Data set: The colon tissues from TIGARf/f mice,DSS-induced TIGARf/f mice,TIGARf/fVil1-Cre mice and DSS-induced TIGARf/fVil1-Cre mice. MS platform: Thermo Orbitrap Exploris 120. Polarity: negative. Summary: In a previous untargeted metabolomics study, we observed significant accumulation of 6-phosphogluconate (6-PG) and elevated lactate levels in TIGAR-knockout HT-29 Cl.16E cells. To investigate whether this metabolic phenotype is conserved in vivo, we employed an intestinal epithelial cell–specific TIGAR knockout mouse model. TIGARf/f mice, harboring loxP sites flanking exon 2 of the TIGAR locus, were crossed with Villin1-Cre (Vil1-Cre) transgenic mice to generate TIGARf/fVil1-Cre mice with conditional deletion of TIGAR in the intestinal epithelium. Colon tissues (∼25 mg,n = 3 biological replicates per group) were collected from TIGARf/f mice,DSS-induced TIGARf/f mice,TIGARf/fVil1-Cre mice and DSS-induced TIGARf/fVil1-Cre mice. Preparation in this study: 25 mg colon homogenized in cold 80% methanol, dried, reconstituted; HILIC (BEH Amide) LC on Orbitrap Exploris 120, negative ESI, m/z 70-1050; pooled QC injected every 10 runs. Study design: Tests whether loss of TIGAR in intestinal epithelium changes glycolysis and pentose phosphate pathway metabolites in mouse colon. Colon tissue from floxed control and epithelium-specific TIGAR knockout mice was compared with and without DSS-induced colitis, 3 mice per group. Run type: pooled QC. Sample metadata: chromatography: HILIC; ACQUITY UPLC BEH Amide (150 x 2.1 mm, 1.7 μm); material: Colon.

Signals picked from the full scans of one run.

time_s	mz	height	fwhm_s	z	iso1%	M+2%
410	611.175	2.6e4	3	-	-	-
410	996.311	2.4e4	3	-	-	-
410	975.430	2.3e4	2	-	-	-
410	779.226	2.1e4	3	-	-	-
410	921.250	2.1e4	4	1	46	-
410	674.170	2.0e4	3	-	-	-
410	855.278	2.0e4	3	-	-	-
410	1013.277	2.0e4	2	-	-	-
411	671.196	2.3e5	3	1	24	12
411	994.329	1.9e5	3	1	39	-
411	928.299	1.8e5	2	1	30	16
411	1027.403	1.7e5	2	1	37	10
411	832.300	1.6e5	3	-	-	-
411	852.303	1.6e5	3	1	31	-
411	915.298	1.4e5	3	1	34	10
411	428.109	1.2e5	2	1	15	-
411	888.281	8.1e4	3	1	23	31
411	1010.302	7.2e4	3	1	35	19
411	731.208	7.2e4	3	1	25	20
411	556.204	7.2e4	2	1	19	-
411	816.306	6.4e4	2	1	34	-
411	559.204	5.5e4	3	1	20	-
411	988.312	4.3e4	2	-	-	-
411	868.277	4.1e4	3	1	39	-
411	638.207	3.8e4	3	1	29	-
411	421.141	3.1e4	3	-	-	-
411	414.093	2.9e4	3	-	-	-
411	1017.318	2.8e4	3	-	-	-
411	931.267	2.8e4	3	-	-	-
411	898.311	2.7e4	2	-	-	-
411	831.212	2.3e4	3	-	-	-
411	641.207	2.2e4	2	-	-	-
411	401.088	2.0e4	4	-	-	-
411	770.300	2.2e5	2	1	28	-
411	806.277	2.2e5	2	1	30	41
411	823.273	1.7e5	3	1	29	8
411	499.182	1.3e5	2	1	19	-
411	576.194	1.3e5	3	1	16	-
411	1001.346	1.3e5	3	1	35	8
411	813.306	1.1e5	2	1	22	-
411	757.244	1.1e5	3	1	35	14
411	549.175	8.8e4	3	1	19	30
411	938.351	7.2e4	3	1	35	-
411	1014.346	7.0e4	2	1	36	-
411	839.247	6.4e4	3	1	36	-
411	974.328	6.2e4	3	1	36	50
411	474.105	4.1e4	3	-	-	-
411	895.310	4.0e4	2	1	21	-
411	817.257	3.2e4	3	-	-	-
411	948.313	2.4e4	3	-	-	-
411	950.279	2.3e4	2	-	-	-
411	427.285	2.3e4	5	1	23	-
412	827.318	2.1e5	3	1	29	-
412	744.244	1.0e5	3	1	24	-
412	484.167	8.8e4	3	-	-	-
412	909.320	8.5e4	4	1	31	-
412	681.249	7.7e4	3	1	29	-
412	717.226	6.7e4	3	1	22	41
412	763.252	4.9e4	4	1	24	-
412	444.211	4.7e4	3	-	-	-
412	843.291	4.1e4	3	1	32	-
412	891.252	3.4e4	4	1	26	-
412	925.294	3.2e4	4	-	-	-
412	799.229	2.7e4	4	-	-	-
412	471.151	2.6e4	3	-	-	-
412	760.214	2.5e4	3	-	-	-
412	500.141	2.2e4	4	-	-	-
412	697.222	2.1e4	3	-	-	-
413	566.171	8.3e4	4	1	20	-
413	652.219	8.0e4	3	1	30	-
413	826.247	5.7e4	4	-	-	-
413	732.346	4.9e4	2	-	-	-
413	995.372	4.8e4	2	1	29	-
413	648.174	4.2e4	4	1	22	-
413	818.393	4.2e4	2	-	-	-
413	570.216	4.1e4	4	-	-	-
413	582.144	3.2e4	4	1	18	-
413	849.300	3.0e4	4	-	-	-
413	991.324	3.0e4	2	-	-	-
413	668.191	2.9e4	3	-	-	-
413	885.277	2.8e4	3	-	-	-
413	667.221	2.6e4	3	2	57	-
413	750.197	2.6e4	4	-	-	-
413	664.148	2.5e4	3	-	-	-
413	829.225	2.3e4	3	-	-	-
413	986.443	2.2e4	2	-	-	-
413	900.397	2.2e4	2	-	-	-
413	842.217	2.0e4	4	-	-	-
413	738.267	6.0e4	3	1	22	-
413	734.223	4.4e4	3	-	-	-
413	820.268	2.6e4	3	-	-	-
413	628.175	2.3e4	4	-	-	-
413	811.344	2.2e4	2	-	-	-
413	729.341	2.1e4	2	1	27	-
413	754.240	2.1e4	4	1	30	-
414	395.116	5.3e4	4	1	13	-
414	481.164	5.2e4	4	1	18	-
414	477.119	4.4e4	4	1	15	-
414	487.178	4.2e4	4	1	20	-
414	563.167	3.4e4	3	1	21	-
414	559.123	2.2e4	7	1	26	-
414	417.098	2.0e4	6	-	-	-
414	499.101	2.0e4	7	1	19	-
415	503.098	2.2e4	2	1	18	-
416	475.103	4.3e4	2	1	17	-
416	491.077	2.7e4	2	1	14	-
416	392.030	3.0e4	2	1	11	-
416	426.012	2.2e4	2	1	44	-
418	473.075	2.7e4	4	1	21	-
419	620.310	1.7e5	2	2	65	-
419	391.071	2.8e4	4	-	-	-
419	429.027	2.4e4	3	-	-	-
419	511.030	2.2e4	3	-	-	-
419	555.078	2.0e4	3	1	19	-
419	413.053	6.3e4	4	1	14	6
419	410.987	3.4e4	6	1	14	-
419	495.056	3.1e4	3	1	18	-
419	463.012	3.0e4	6	1	16	-
419	404.104	7.4e4	4	1	14	-
424	624.064	2.8e4	3	1	19	-
424	420.986	2.8e4	3	-	-	-
424	640.037	2.6e4	3	-	-	-
424	419.060	2.4e4	2	-	-	-
424	502.990	2.3e4	3	-	-	-
424	463.032	2.0e4	3	-	-	-
424	903.179	2.4e5	2	1	23	-
424	704.098	2.1e5	2	1	16	9
424	467.060	2.1e5	2	1	12	8
424	615.093	1.7e5	2	1	17	5
424	770.127	1.5e5	2	1	19	-
424	881.198	1.5e5	2	1	26	-
424	941.135	1.5e5	2	1	26	-
424	773.102	1.4e5	2	1	17	-
424	631.066	1.0e5	2	1	17	9
424	919.152	1.0e5	2	-	-	-
424	549.063	9.4e4	2	1	13	-
424	473.068	9.2e4	2	1	12	-
424	786.100	8.9e4	2	1	22	-
424	460.058	8.5e4	3	1	11	-
424	852.130	7.7e4	2	1	27	-
424	697.096	7.6e4	3	1	24	-
424	789.076	7.3e4	2	1	21	-
424	682.114	6.3e4	2	-	-	-
424	1010.139	6.3e4	2	1	27	-
424	868.103	6.3e4	2	1	28	-
424	713.068	6.3e4	3	1	21	-
424	429.104	6.2e4	2	-	-	-
424	509.045	6.1e4	2	1	11	32
424	1007.165	5.7e4	2	-	-	-
424	555.072	5.6e4	2	1	12	-
424	859.216	5.5e4	2	-	-	-
424	400.036	5.5e4	3	1	10	-
424	618.068	5.4e4	3	1	15	-
424	552.038	5.4e4	2	1	17	-
424	1026.112	4.8e4	2	-	-	-
424	746.083	4.7e4	2	-	-	-
424	394.018	4.5e4	3	-	-	-
424	1023.139	3.9e4	2	-	-	-
424	470.323	3.9e4	3	1	29	-
424	795.072	3.9e4	3	-	-	-
424	897.170	3.8e4	2	-	-	-
424	934.134	3.6e4	2	1	53	-
424	950.107	3.5e4	2	1	25	-
424	558.033	3.5e4	3	1	16	-
424	591.048	3.3e4	3	-	-	-
424	591.189	3.3e4	3	1	23	-
424	855.105	3.1e4	2	-	-	-
424	476.029	3.0e4	3	-	-	-
424	527.073	2.9e4	2	-	-	-
424	871.078	2.9e4	2	-	-	-
424	716.044	2.9e4	3	-	-	-
424	571.045	2.9e4	2	-	-	-
424	567.198	2.8e4	3	1	25	-
424	957.111	2.8e4	2	-	-	-
424	762.056	2.7e4	2	-	-	-
424	619.138	2.7e4	2	-	-	-
424	858.079	2.7e4	3	1	33	-
424	983.120	2.6e4	2	-	-	-
424	525.019	2.5e4	2	-	-	-
424	874.052	2.5e4	2	-	-	-
424	637.074	2.4e4	3	-	-	-
424	999.094	2.3e4	2	-	-	-
424	605.122	2.1e4	3	-	-	-
424	521.102	2.1e4	2	-	-	-
424	802.073	2.0e4	2	-	-	-
424	877.076	2.0e4	3	-	-	-
424	514.350	1.9e4	3	1	28	-
425	542.069	1.9e5	3	1	14	-
425	536.064	1.6e5	3	1	14	-
425	398.123	9.9e4	3	1	19	-
425	425.123	9.6e4	3	1	18	-
425	498.355	9.3e4	3	1	29	5
425	469.161	9.0e4	3	1	16	-
425	496.160	6.8e4	3	1	23	-
425	556.165	4.7e4	2	-	-	-
425	779.100	4.6e4	3	1	21	-
425	634.042	3.8e4	2	-	-	-
425	700.071	3.5e4	2	1	19	-
425	621.043	3.3e4	3	-	-	-
425	828.086	2.4e4	2	-	-	-
